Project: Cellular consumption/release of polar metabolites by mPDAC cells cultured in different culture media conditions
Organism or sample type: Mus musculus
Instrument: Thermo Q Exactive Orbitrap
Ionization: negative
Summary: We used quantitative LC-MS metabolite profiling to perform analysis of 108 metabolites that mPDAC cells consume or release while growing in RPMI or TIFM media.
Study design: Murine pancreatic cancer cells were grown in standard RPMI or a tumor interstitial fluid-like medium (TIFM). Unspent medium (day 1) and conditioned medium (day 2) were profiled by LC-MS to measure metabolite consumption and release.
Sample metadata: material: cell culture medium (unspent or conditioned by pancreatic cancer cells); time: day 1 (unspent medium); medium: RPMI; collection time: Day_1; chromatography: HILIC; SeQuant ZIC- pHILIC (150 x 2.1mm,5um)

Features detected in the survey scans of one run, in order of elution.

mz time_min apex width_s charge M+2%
74.230 9.61 2.7e4 12 - -
305.067 9.61 2.5e4 7 - -
88.787 9.61 2.5e4 13 - -
153.018 9.63 1.2e5 19 - -
165.042 9.63 8.8e4 12 - -
462.100 9.63 7.5e4 19 - -
215.006 9.63 6.9e4 11 - -
217.085 9.63 3.7e4 7 - -
132.056 9.63 3.0e4 11 - -
179.051 9.65 1.5e5 12 - -
142.997 9.65 8.5e4 13 - -
245.030 9.65 7.4e4 20 - -
132.924 9.65 6.4e4 25 - -
289.052 9.65 4.5e4 13 - -
173.959 9.65 4.4e4 12 - -
591.137 9.65 2.9e4 8 - -
179.049 9.67 1.4e5 19 - -
194.047 9.67 1.2e5 11 - -
149.056 9.67 1.1e5 27 - -
299.101 9.67 6.2e4 16 - -
203.019 9.67 6.1e4 13 - -
225.063 9.69 1.2e5 26 - -
74.024 9.69 8.9e4 16 - -
321.082 9.69 7.3e4 14 - -
99.046 9.69 6.0e4 18 - -
275.120 9.69 5.7e4 7 - -
215.068 9.69 4.9e4 9 - -
444.089 9.69 3.7e4 7 - -
263.053 9.69 3.4e4 18 - -
86.022 9.69 3.0e4 14 - -
105.039 9.71 1.8e5 23 - -
75.009 9.71 1.3e5 19 - -
239.025 9.71 1.3e5 21 - -
553.192 9.71 1.2e5 15 - -
136.053 9.71 9.0e4 13 - -
638.159 9.71 8.7e4 11 - -
385.119 9.71 8.1e4 14 - -
257.035 9.71 6.9e4 19 - -
249.049 9.71 5.9e4 7 - -
107.036 9.71 5.4e4 33 - -
